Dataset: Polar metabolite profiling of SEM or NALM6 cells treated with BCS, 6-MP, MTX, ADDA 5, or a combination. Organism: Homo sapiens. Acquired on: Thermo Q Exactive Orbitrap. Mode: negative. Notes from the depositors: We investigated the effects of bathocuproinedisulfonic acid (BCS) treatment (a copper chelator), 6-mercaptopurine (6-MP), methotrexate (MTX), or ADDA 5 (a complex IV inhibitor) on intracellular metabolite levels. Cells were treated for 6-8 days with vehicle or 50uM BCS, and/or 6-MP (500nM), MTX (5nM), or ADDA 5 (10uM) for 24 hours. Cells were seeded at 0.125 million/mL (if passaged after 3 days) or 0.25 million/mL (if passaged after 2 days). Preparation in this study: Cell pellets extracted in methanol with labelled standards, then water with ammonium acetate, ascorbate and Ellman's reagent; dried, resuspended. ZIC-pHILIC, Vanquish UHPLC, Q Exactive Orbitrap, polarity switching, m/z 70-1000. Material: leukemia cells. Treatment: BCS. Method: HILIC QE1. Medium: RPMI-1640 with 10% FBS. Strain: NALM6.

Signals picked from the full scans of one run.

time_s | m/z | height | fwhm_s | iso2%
648 | 283.265 | 4.7e5 | 13 | -
648 | 145.014 | 6.4e6 | 31 | -
648 | 578.960 | 4.6e6 | 3 | 13
648 | 127.004 | 4.3e6 | 5 | -
648 | 306.986 | 3.9e6 | 5 | 10
648 | 426.058 | 3.4e6 | 5 | -
648 | 424.043 | 3.2e6 | 7 | -
648 | 138.020 | 2.8e6 | 15 | -
648 | 106.996 | 2.7e6 | 13 | 4
648 | 362.085 | 2.4e6 | 5 | 4
648 | 406.044 | 2.2e6 | 5 | 14
648 | 257.982 | 2.2e6 | 7 | 25
648 | 517.998 | 2.0e6 | 3 | 7
648 | 263.022 | 1.9e6 | 4 | -
648 | 123.999 | 1.9e6 | 13 | -
648 | 304.000 | 1.8e6 | 4 | -
648 | 424.055 | 1.8e6 | 7 | -
648 | 313.005 | 1.7e6 | 7 | -
648 | 136.040 | 1.3e6 | 15 | -
648 | 366.971 | 1.3e6 | 12 | -
648 | 235.027 | 1.2e6 | 5 | -
648 | 126.020 | 1.2e6 | 15 | -
648 | 122.025 | 1.2e6 | 13 | -
648 | 409.044 | 1.1e6 | 5 | -
648 | 100.988 | 1.1e6 | 8 | -
648 | 134.047 | 1.1e6 | 15 | -
648 | 245.011 | 1.0e6 | 4 | -
648 | 255.233 | 9.9e5 | 13 | -
648 | 335.017 | 9.7e5 | 5 | -
648 | 546.988 | 9.6e5 | 3 | -
648 | 242.031 | 9.6e5 | 4 | -
648 | 383.017 | 9.5e5 | 5 | -
648 | 267.036 | 9.4e5 | 7 | -
648 | 155.000 | 9.1e5 | 7 | -
648 | 109.041 | 9.0e5 | 15 | -
648 | 336.058 | 9.0e5 | 5 | -
648 | 170.010 | 8.9e5 | 13 | -
648 | 201.052 | 8.4e5 | 7 | -
648 | 335.063 | 7.8e5 | 3 | -
648 | 426.023 | 7.1e5 | 5 | -
648 | 364.992 | 6.6e5 | 5 | -
648 | 153.031 | 6.1e5 | 15 | -
648 | 409.100 | 6.1e5 | 7 | -
648 | 340.982 | 5.9e5 | 4 | -
648 | 382.966 | 5.8e5 | 3 | -
648 | 288.977 | 5.7e5 | 7 | -
648 | 381.982 | 5.4e5 | 3 | -
648 | 379.966 | 5.4e5 | 5 | -
648 | 262.026 | 5.4e5 | 4 | -
648 | 161.026 | 5.2e5 | 7 | -
648 | 381.049 | 5.2e5 | 3 | -
648 | 423.059 | 5.1e5 | 3 | -
648 | 363.069 | 5.1e5 | 7 | -
648 | 140.035 | 5.1e5 | 13 | -
648 | 321.009 | 5.0e5 | 4 | -
648 | 191.037 | 5.0e5 | 8 | -
648 | 405.048 | 4.8e5 | 3 | -
648 | 135.056 | 4.7e5 | 11 | -
648 | 138.986 | 4.7e5 | 13 | -
648 | 197.003 | 4.7e5 | 13 | -
648 | 173.026 | 4.6e5 | 7 | -
648 | 443.014 | 4.6e5 | 5 | -
648 | 312.008 | 4.4e5 | 7 | -
648 | 279.036 | 4.1e5 | 3 | -
648 | 293.176 | 4.1e5 | 12 | -
648 | 418.960 | 4.0e5 | 4 | -
650 | 89.991 | 1.2e6 | 5 | -
655 | 101.025 | 2.7e6 | 8 | -
655 | 133.014 | 2.5e6 | 13 | -
655 | 204.980 | 1.6e6 | 7 | -
655 | 80.965 | 1.6e6 | 8 | -
655 | 110.970 | 1.5e6 | 8 | -
655 | 296.027 | 1.2e6 | 5 | -
655 | 278.016 | 1.1e6 | 5 | -
655 | 100.988 | 9.7e5 | 7 | -
655 | 200.966 | 8.9e5 | 18 | -
655 | 76.970 | 5.8e5 | 7 | -
655 | 98.025 | 5.4e5 | 21 | -
655 | 83.025 | 4.6e5 | 21 | -
655 | 211.035 | 4.2e5 | 7 | -
656 | 306.016 | 6.8e6 | 3 | -
656 | 578.961 | 3.6e6 | 3 | 14
656 | 263.022 | 2.6e6 | 3 | 13
656 | 233.011 | 1.8e6 | 3 | -
656 | 257.982 | 1.7e6 | 3 | -
656 | 322.972 | 1.5e6 | 3 | -
656 | 202.942 | 1.5e6 | 11 | -
656 | 289.002 | 1.5e6 | 3 | -
656 | 362.085 | 1.4e6 | 3 | -
656 | 132.995 | 1.4e6 | 8 | -
656 | 245.011 | 1.3e6 | 3 | -
656 | 396.961 | 1.2e6 | 3 | -
656 | 226.932 | 1.1e6 | 3 | -
656 | 505.990 | 1.1e6 | 3 | -
656 | 423.023 | 1.1e6 | 2 | -
656 | 517.998 | 1.0e6 | 3 | -
656 | 299.916 | 1.0e6 | 3 | -
656 | 320.991 | 9.7e5 | 3 | 10
656 | 304.012 | 9.6e5 | 3 | -
656 | 546.988 | 9.4e5 | 3 | -
